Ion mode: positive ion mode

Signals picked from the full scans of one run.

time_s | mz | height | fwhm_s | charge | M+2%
787 | 492.166 | 1.5e1 | 7 | - | -
787 | 353.252 | 6.1e1 | 9 | - | -
787 | 182.964 | 2.9e1 | 9 | - | -
788 | 335.139 | 4.1e1 | 6 | - | -
788 | 1031.279 | 1.9e1 | 5 | - | -
788 | 353.258 | 5.8e1 | 6 | - | -
788 | 524.264 | 2.4e1 | 7 | - | -
789 | 335.246 | 6.0e1 | 4 | - | -
789 | 546.354 | 1.7e1 | 6 | - | -
790 | 682.296 | 1.6e1 | 3 | - | -
791 | 338.272 | 4.1e1 | 5 | - | -
792 | 115.968 | 3.3e1 | 14 | - | -
792 | 524.255 | 1.6e1 | 4 | - | -
792 | 223.989 | 2.5e1 | 7 | - | -
793 | 457.204 | 5.9e1 | 11 | - | -
793 | 435.231 | 5.5e1 | 5 | - | -
793 | 113.969 | 2.5e1 | 11 | - | -
793 | 417.221 | 8.4e1 | 10 | - | -
793 | 184.985 | 4.7e1 | 8 | - | -
793 | 113.019 | 2.8e1 | 6 | - | -
793 | 418.231 | 2.3e1 | 4 | - | -
794 | 817.438 | 1.7e1 | 9 | - | -
794 | 338.258 | 5.1e1 | 4 | - | -
794 | 223.982 | 1.9e1 | 5 | - | -
795 | 491.139 | 4.2e1 | 10 | - | -
796 | 839.444 | 2.1e1 | 4 | - | -
796 | 515.282 | 1.5e1 | 5 | - | -
797 | 839.428 | 3.1e1 | 15 | - | -
797 | 140.995 | 2.9e1 | 3 | - | -
798 | 137.967 | 1.7e1 | 4 | - | -
799 | 113.021 | 2.8e1 | 11 | - | -
799 | 145.958 | 2.1e1 | 13 | - | -
799 | 140.997 | 4.1e1 | 14 | - | -
800 | 243.881 | 3.3e1 | 11 | - | -
802 | 261.220 | 3.8e1 | 6 | - | -
802 | 165.989 | 1.8e1 | 5 | - | -
802 | 545.353 | 1.6e1 | 4 | - | -
802 | 417.222 | 4.3e1 | 12 | - | -
802 | 115.972 | 2.8e1 | 5 | - | -
803 | 354.258 | 4.5e1 | 4 | - | -
